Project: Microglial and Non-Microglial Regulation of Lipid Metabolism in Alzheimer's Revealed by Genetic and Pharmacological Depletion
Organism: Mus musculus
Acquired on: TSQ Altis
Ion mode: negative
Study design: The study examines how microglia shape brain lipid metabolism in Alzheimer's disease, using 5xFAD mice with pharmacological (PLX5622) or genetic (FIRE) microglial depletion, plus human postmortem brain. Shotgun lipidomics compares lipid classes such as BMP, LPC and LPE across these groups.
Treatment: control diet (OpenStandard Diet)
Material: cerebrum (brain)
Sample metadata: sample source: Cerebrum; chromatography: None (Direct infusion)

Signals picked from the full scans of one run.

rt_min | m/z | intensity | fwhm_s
0.03 | 675.1 | 2.5e4 | 4
0.07 | 936.6 | 2.5e4 | 5
0.07 | 911.4 | 1.8e4 | 2
0.07 | 934.6 | 1.7e4 | 6
0.07 | 661.2 | 1.4e4 | 8
0.08 | 782.8 | 2.3e4 | 7
0.08 | 979.2 | 1.6e4 | 4
0.08 | 623.1 | 1.5e4 | 9
0.09 | 874.8 | 2.3e4 | 5
0.09 | 630.0 | 2.2e4 | 6
0.09 | 872.9 | 1.9e4 | 5
0.09 | 815.8 | 1.2e4 | 3
0.11 | 761.6 | 3.0e4 | 7
0.11 | 603.1 | 2.7e4 | 4
0.11 | 980.1 | 2.6e4 | 4
0.11 | 740.1 | 2.1e4 | 2
0.11 | 946.4 | 2.1e4 | 11
0.11 | 759.9 | 1.8e4 | 6
0.12 | 673.6 | 3.1e4 | 4
0.12 | 646.5 | 2.8e4 | 3
0.12 | 711.7 | 2.7e4 | 6
0.12 | 901.7 | 1.9e4 | 4
0.12 | 661.9 | 1.8e4 | 3
0.12 | 803.5 | 1.7e4 | 8
0.12 | 615.6 | 1.6e4 | 5
0.12 | 861.1 | 1.5e4 | 9
0.12 | 639.1 | 1.5e4 | 7
0.12 | 759.0 | 8.6e3 | 4
0.12 | 625.9 | 7.0e3 | 4
0.13 | 880.8 | 4.6e4 | 6
0.13 | 948.3 | 2.9e4 | 6
0.13 | 732.1 | 2.5e4 | 4
0.13 | 642.3 | 1.7e4 | 6
0.13 | 989.9 | 1.5e4 | 7
0.15 | 688.4 | 3.5e4 | 3
0.15 | 650.9 | 1.8e4 | 8
0.15 | 614.4 | 1.6e4 | 6
0.15 | 801.3 | 1.5e4 | 5
0.15 | 621.5 | 1.3e4 | 7
0.15 | 827.3 | 1.2e4 | 4
0.16 | 933.6 | 3.8e4 | 6
0.16 | 667.6 | 2.6e4 | 4
0.16 | 875.4 | 2.6e4 | 9
0.16 | 733.7 | 2.1e4 | 8
0.16 | 999.0 | 2.0e4 | 10
0.16 | 633.2 | 2.0e4 | 2
0.16 | 637.7 | 1.6e4 | 5
0.16 | 970.8 | 1.6e4 | 3
0.17 | 681.5 | 2.8e4 | 6
0.17 | 601.2 | 2.8e4 | 4
0.17 | 987.6 | 2.5e4 | 5
0.17 | 683.0 | 2.3e4 | 4
0.17 | 656.1 | 2.0e4 | 10
0.17 | 692.1 | 2.0e4 | 6
0.17 | 651.4 | 1.9e4 | 7
0.17 | 995.1 | 1.8e4 | 10
0.19 | 768.9 | 5.7e4 | 6
0.19 | 739.3 | 4.3e4 | 6
0.19 | 851.0 | 3.2e4 | 5
0.19 | 813.7 | 2.7e4 | 5
0.19 | 617.0 | 2.6e4 | 6
0.19 | 908.0 | 2.5e4 | 5
0.19 | 853.9 | 2.4e4 | 8
0.19 | 811.1 | 2.1e4 | 6
0.19 | 642.7 | 2.1e4 | 6
0.19 | 945.6 | 2.0e4 | 14
0.19 | 647.1 | 1.7e4 | 7
0.20 | 728.2 | 4.3e4 | 5
0.20 | 654.2 | 3.0e4 | 6
0.20 | 625.4 | 2.8e4 | 6
0.20 | 676.0 | 2.6e4 | 2
0.20 | 631.2 | 2.5e4 | 6
0.20 | 674.1 | 2.1e4 | 12
0.21 | 772.3 | 5.4e4 | 9
0.21 | 874.4 | 3.4e4 | 7
0.21 | 854.9 | 3.4e4 | 4
0.21 | 950.0 | 3.0e4 | 6
0.21 | 644.9 | 2.5e4 | 5
0.21 | 661.8 | 2.4e4 | 4
0.21 | 803.2 | 2.1e4 | 5
0.21 | 927.1 | 1.9e4 | 5
0.21 | 696.4 | 1.7e4 | 5
0.21 | 951.5 | 1.5e4 | 4
0.23 | 829.6 | 3.8e4 | 4
0.23 | 775.8 | 3.6e4 | 7
0.23 | 610.7 | 3.4e4 | 7
0.23 | 918.6 | 3.4e4 | 7
0.23 | 802.5 | 3.1e4 | 5
0.23 | 824.2 | 3.1e4 | 6
0.23 | 809.0 | 3.0e4 | 10
0.23 | 712.2 | 2.6e4 | 7
0.24 | 808.1 | 3.5e4 | 6
0.24 | 819.9 | 2.9e4 | 14
0.24 | 737.6 | 2.7e4 | 7
0.24 | 985.7 | 2.4e4 | 10
0.24 | 839.2 | 2.1e4 | 10
0.24 | 871.5 | 2.1e4 | 4
0.25 | 716.4 | 4.2e4 | 6
0.25 | 643.8 | 3.5e4 | 5
0.25 | 698.4 | 3.4e4 | 6
0.25 | 843.8 | 3.1e4 | 5
0.25 | 620.0 | 2.8e4 | 8
0.25 | 915.2 | 2.0e4 | 9
0.25 | 988.7 | 1.8e4 | 7
0.27 | 671.5 | 3.7e4 | 5
0.27 | 675.5 | 3.2e4 | 4
0.27 | 930.5 | 2.7e4 | 11
0.27 | 606.4 | 2.6e4 | 6
0.27 | 705.5 | 2.4e4 | 5
0.27 | 980.0 | 2.1e4 | 5
0.28 | 796.8 | 5.3e4 | 9
0.28 | 694.5 | 4.1e4 | 9
0.28 | 638.7 | 4.1e4 | 2
0.28 | 876.1 | 3.8e4 | 9
0.28 | 823.8 | 3.7e4 | 9
0.28 | 921.5 | 3.3e4 | 14
0.28 | 977.4 | 3.1e4 | 2
0.28 | 740.9 | 3.0e4 | 9
0.28 | 673.2 | 3.0e4 | 11
0.28 | 623.9 | 2.9e4 | 10
0.29 | 919.6 | 4.0e4 | 23
0.29 | 870.4 | 2.9e4 | 4
0.29 | 780.3 | 2.9e4 | 5
0.29 | 928.9 | 1.8e4 | 8
0.31 | 811.8 | 4.5e4 | 6
0.31 | 967.3 | 3.8e4 | 10
0.31 | 910.2 | 3.6e4 | 26
0.31 | 804.9 | 3.5e4 | 13
0.31 | 977.7 | 3.1e4 | 5
0.31 | 931.1 | 2.3e4 | 6
0.32 | 760.6 | 5.0e4 | 14
0.32 | 742.5 | 4.6e4 | 6
0.32 | 627.8 | 4.4e4 | 3
0.32 | 720.9 | 4.3e4 | 13
0.32 | 839.9 | 4.2e4 | 9
0.32 | 910.6 | 3.5e4 | 5
0.32 | 650.9 | 3.5e4 | 10
0.32 | 628.3 | 3.1e4 | 6
0.32 | 974.8 | 2.7e4 | 10
0.32 | 677.3 | 2.7e4 | 8
0.33 | 688.6 | 5.7e4 | 10
0.33 | 629.7 | 5.7e4 | 21
0.33 | 719.9 | 5.1e4 | 8
0.33 | 755.5 | 5.0e4 | 15
0.33 | 865.7 | 4.9e4 | 9
0.33 | 689.8 | 4.8e4 | 7
0.33 | 657.3 | 4.8e4 | 4
0.33 | 963.3 | 4.3e4 | 20
0.33 | 700.6 | 4.2e4 | 11
0.33 | 968.6 | 3.9e4 | 12
0.33 | 841.5 | 3.8e4 | 6
0.33 | 817.1 | 3.7e4 | 10
0.33 | 980.5 | 3.3e4 | 7
0.33 | 902.0 | 3.2e4 | 6
0.33 | 959.6 | 2.3e4 | 14
0.33 | 917.9 | 2.1e4 | 6
0.35 | 707.5 | 5.9e4 | 11
0.35 | 740.4 | 5.5e4 | 12
0.35 | 692.4 | 5.1e4 | 10
0.35 | 649.4 | 4.8e4 | 9
0.35 | 962.4 | 4.4e4 | 10
0.35 | 623.5 | 4.3e4 | 7
0.35 | 699.9 | 4.3e4 | 10
0.35 | 872.4 | 4.3e4 | 9
0.35 | 797.4 | 4.2e4 | 11
0.35 | 610.3 | 3.9e4 | 11
0.35 | 874.3 | 3.9e4 | 7
0.35 | 703.6 | 3.8e4 | 6
0.35 | 600.9 | 3.8e4 | 5
0.35 | 898.6 | 3.7e4 | 25
0.35 | 877.8 | 3.7e4 | 12
0.35 | 954.9 | 3.7e4 | 6
0.35 | 741.8 | 3.6e4 | 8
0.35 | 873.2 | 3.6e4 | 10
0.35 | 609.4 | 3.6e4 | 8
0.35 | 799.2 | 3.2e4 | 5
0.35 | 952.1 | 3.2e4 | 6
0.35 | 947.4 | 3.0e4 | 10
0.35 | 985.4 | 2.9e4 | 6
0.35 | 949.4 | 2.7e4 | 10
0.36 | 666.7 | 8.0e4 | 6
0.36 | 735.3 | 7.8e4 | 11
0.36 | 804.5 | 6.3e4 | 12
0.36 | 765.9 | 6.3e4 | 8
0.36 | 806.2 | 6.2e4 | 5
0.36 | 916.2 | 5.7e4 | 3
0.36 | 852.6 | 5.7e4 | 10
0.36 | 609.8 | 5.5e4 | 21
0.36 | 899.6 | 5.2e4 | 13
0.36 | 712.9 | 5.1e4 | 6
0.36 | 658.0 | 5.0e4 | 10
0.36 | 676.5 | 4.9e4 | 13
0.36 | 813.5 | 4.5e4 | 13
0.36 | 857.5 | 4.5e4 | 10
0.36 | 780.9 | 4.0e4 | 5
0.36 | 901.3 | 4.0e4 | 10
0.36 | 781.8 | 3.8e4 | 10
0.36 | 998.3 | 3.4e4 | 13
0.36 | 661.2 | 2.9e4 | 6
0.36 | 942.8 | 2.6e4 | 5
0.36 | 958.0 | 2.6e4 | 14
0.36 | 996.5 | 1.9e4 | 18
0.36 | 930.7 | 1.8e4 | 7
0.37 | 706.7 | 7.8e4 | 7
0.37 | 776.8 | 6.5e4 | 10
0.37 | 681.5 | 5.6e4 | 5
0.37 | 673.9 | 5.6e4 | 11
0.37 | 646.9 | 5.3e4 | 22
0.37 | 743.0 | 5.3e4 | 20
0.37 | 744.1 | 5.3e4 | 5
0.37 | 761.5 | 5.2e4 | 14
0.37 | 855.2 | 5.0e4 | 5
0.37 | 715.9 | 4.9e4 | 10
0.37 | 644.9 | 4.9e4 | 10
0.37 | 918.3 | 4.8e4 | 20
0.37 | 733.5 | 4.8e4 | 18
0.37 | 698.9 | 4.6e4 | 10
0.37 | 897.1 | 4.5e4 | 5
0.37 | 749.6 | 4.2e4 | 11
0.37 | 815.5 | 3.9e4 | 6
0.37 | 704.2 | 3.7e4 | 17
0.37 | 803.6 | 3.2e4 | 8
0.37 | 604.5 | 3.0e4 | 12
0.39 | 671.8 | 8.1e4 | 10
0.39 | 875.1 | 7.3e4 | 5
0.39 | 686.1 | 7.2e4 | 6
0.39 | 792.1 | 7.1e4 | 4
0.39 | 736.5 | 7.0e4 | 12
0.39 | 653.7 | 6.9e4 | 9
0.39 | 876.5 | 6.5e4 | 8
0.39 | 669.6 | 6.1e4 | 9
0.39 | 670.5 | 6.0e4 | 12
0.39 | 761.9 | 5.9e4 | 10
0.39 | 750.8 | 5.7e4 | 7
0.39 | 925.0 | 5.5e4 | 3
0.39 | 782.3 | 5.4e4 | 14
0.39 | 739.3 | 5.2e4 | 6
0.39 | 847.6 | 5.2e4 | 6
0.39 | 953.3 | 5.1e4 | 10
0.39 | 648.2 | 5.0e4 | 16
0.39 | 747.8 | 5.0e4 | 8
0.39 | 749.1 | 4.7e4 | 6
0.39 | 895.5 | 4.7e4 | 6
0.39 | 890.2 | 4.7e4 | 10
0.39 | 621.4 | 4.4e4 | 11
0.39 | 612.0 | 4.3e4 | 10
0.39 | 829.0 | 3.8e4 | 6
0.39 | 902.7 | 3.7e4 | 10
0.39 | 916.8 | 3.7e4 | 12
0.39 | 804.0 | 3.4e4 | 14
0.39 | 983.7 | 3.1e4 | 10
0.39 | 871.9 | 2.9e4 | 6
0.40 | 668.8 | 7.0e4 | 10
0.40 | 719.4 | 6.7e4 | 15
0.40 | 753.2 | 6.4e4 | 6
0.40 | 734.2 | 6.2e4 | 13
0.40 | 690.7 | 6.1e4 | 20
0.40 | 715.1 | 6.0e4 | 26
0.40 | 711.2 | 5.9e4 | 14
0.40 | 720.4 | 5.8e4 | 36
0.40 | 668.0 | 5.5e4 | 11
0.40 | 704.8 | 5.5e4 | 4
0.40 | 691.3 | 5.4e4 | 34
0.40 | 933.5 | 5.4e4 | 5
0.40 | 657.0 | 5.2e4 | 6
0.40 | 981.7 | 5.1e4 | 8
0.40 | 684.0 | 5.0e4 | 5
0.40 | 911.8 | 5.0e4 | 10
0.40 | 964.3 | 5.0e4 | 7
0.40 | 984.4 | 5.0e4 | 14
0.40 | 679.9 | 4.6e4 | 14
0.40 | 892.4 | 4.6e4 | 7
0.40 | 854.3 | 4.3e4 | 6
0.40 | 974.4 | 4.2e4 | 5
0.40 | 930.4 | 4.1e4 | 9
0.40 | 977.3 | 3.8e4 | 10
0.40 | 978.4 | 3.8e4 | 12
0.40 | 996.9 | 3.7e4 | 8
0.40 | 904.3 | 3.5e4 | 6
0.40 | 929.5 | 2.9e4 | 18
0.40 | 946.6 | 2.7e4 | 10
0.41 | 728.9 | 8.1e4 | 11
0.41 | 752.4 | 7.8e4 | 4
0.41 | 647.7 | 6.7e4 | 9
0.41 | 814.7 | 6.6e4 | 5
0.41 | 648.9 | 6.5e4 | 6
0.41 | 627.5 | 6.2e4 | 10
0.41 | 721.3 | 6.1e4 | 8
0.41 | 659.8 | 5.8e4 | 8
0.41 | 779.2 | 5.5e4 | 10
0.41 | 669.9 | 5.4e4 | 10
0.41 | 830.1 | 5.2e4 | 5
0.41 | 694.9 | 5.1e4 | 12
0.41 | 611.7 | 5.0e4 | 18
0.41 | 664.7 | 5.0e4 | 13
0.41 | 639.6 | 5.0e4 | 7
0.41 | 655.1 | 4.8e4 | 14
0.41 | 661.7 | 4.6e4 | 13
0.41 | 635.8 | 4.6e4 | 8
0.41 | 801.0 | 4.4e4 | 26
0.41 | 826.6 | 4.4e4 | 26
0.41 | 830.7 | 4.3e4 | 16
0.41 | 927.4 | 4.2e4 | 10
0.41 | 932.4 | 4.2e4 | 13
0.41 | 725.1 | 4.1e4 | 14
0.41 | 937.4 | 4.0e4 | 4
0.41 | 915.2 | 4.0e4 | 3
0.41 | 900.5 | 3.9e4 | 9
0.41 | 972.6 | 3.6e4 | 5
0.41 | 970.7 | 3.3e4 | 5
0.41 | 960.1 | 2.9e4 | 8
0.41 | 971.3 | 2.6e4 | 10
0.43 | 824.5 | 9.3e4 | 11
0.43 | 672.5 | 7.0e4 | 10
0.43 | 732.7 | 6.8e4 | 10
0.43 | 859.4 | 6.6e4 | 4
0.43 | 713.4 | 6.2e4 | 14
0.43 | 626.6 | 5.8e4 | 6
0.43 | 881.5 | 5.7e4 | 19
0.43 | 702.6 | 5.5e4 | 29
0.43 | 651.4 | 5.5e4 | 8
0.43 | 801.8 | 5.2e4 | 13
0.43 | 665.5 | 5.2e4 | 13
0.43 | 924.4 | 5.0e4 | 7
0.43 | 781.3 | 5.0e4 | 16
0.43 | 823.5 | 4.9e4 | 18
0.43 | 847.1 | 4.9e4 | 4
0.43 | 939.6 | 4.5e4 | 12
0.43 | 643.5 | 4.4e4 | 10
0.43 | 706.1 | 4.3e4 | 6
0.43 | 666.3 | 4.1e4 | 14
0.43 | 950.6 | 3.9e4 | 6
0.43 | 917.5 | 2.9e4 | 14
0.43 | 761.1 | 2.8e4 | 9
0.44 | 711.7 | 8.6e4 | 5
0.44 | 680.8 | 6.9e4 | 13
0.44 | 814.0 | 6.4e4 | 8
0.44 | 729.5 | 6.4e4 | 22
0.44 | 851.3 | 6.2e4 | 5
0.44 | 695.9 | 6.2e4 | 8
0.44 | 730.4 | 6.1e4 | 28
0.44 | 716.8 | 6.1e4 | 17
0.44 | 713.8 | 6.0e4 | 26
0.44 | 651.7 | 6.0e4 | 11
0.44 | 813.0 | 5.9e4 | 9
0.44 | 628.0 | 5.5e4 | 14
0.44 | 677.1 | 5.5e4 | 10
0.44 | 663.3 | 5.4e4 | 18
0.44 | 601.6 | 5.3e4 | 10
0.44 | 682.5 | 5.1e4 | 11
0.44 | 618.7 | 5.1e4 | 11
0.44 | 631.4 | 5.0e4 | 6
0.44 | 921.0 | 4.7e4 | 5
0.44 | 785.9 | 4.5e4 | 7
0.44 | 632.1 | 4.4e4 | 13
0.44 | 911.2 | 4.2e4 | 6
0.44 | 861.2 | 4.2e4 | 22
0.44 | 868.5 | 4.2e4 | 26
0.44 | 630.6 | 4.1e4 | 22
0.44 | 846.1 | 4.0e4 | 4
0.44 | 999.5 | 3.9e4 | 6
0.44 | 926.9 | 3.8e4 | 4
0.44 | 829.5 | 3.4e4 | 10
0.45 | 714.6 | 6.8e4 | 21
0.45 | 860.5 | 6.2e4 | 27
0.45 | 862.5 | 5.9e4 | 13
0.45 | 640.0 | 5.5e4 | 12
0.45 | 612.6 | 4.9e4 | 9
0.45 | 819.1 | 4.7e4 | 21
0.45 | 815.8 | 4.7e4 | 11
0.45 | 656.5 | 4.6e4 | 8
0.45 | 645.3 | 4.5e4 | 23
0.45 | 867.5 | 4.2e4 | 14
0.45 | 967.6 | 4.0e4 | 13
0.45 | 634.0 | 3.9e4 | 11
0.45 | 947.8 | 3.8e4 | 13
0.45 | 856.9 | 3.7e4 | 8
0.45 | 899.1 | 3.5e4 | 5
0.45 | 895.8 | 3.5e4 | 11
0.45 | 941.5 | 3.5e4 | 7
0.45 | 949.2 | 3.4e4 | 22
0.45 | 951.3 | 3.3e4 | 7
0.45 | 938.8 | 3.0e4 | 10
0.45 | 934.0 | 2.9e4 | 11
0.45 | 956.1 | 2.8e4 | 9
0.47 | 774.3 | 1.1e5 | 5
0.47 | 627.0 | 7.4e4 | 3
0.47 | 760.4 | 6.8e4 | 15
0.47 | 613.9 | 6.4e4 | 15
0.47 | 728.2 | 6.4e4 | 10
0.47 | 730.9 | 6.4e4 | 7
0.47 | 642.8 | 5.9e4 | 10
0.47 | 619.7 | 5.6e4 | 18
0.47 | 820.3 | 5.2e4 | 10
0.47 | 636.9 | 5.2e4 | 16
0.47 | 625.0 | 5.1e4 | 24
0.47 | 646.4 | 4.5e4 | 11
0.47 | 925.2 | 4.1e4 | 6
0.47 | 856.2 | 3.7e4 | 12
0.47 | 638.5 | 3.7e4 | 10
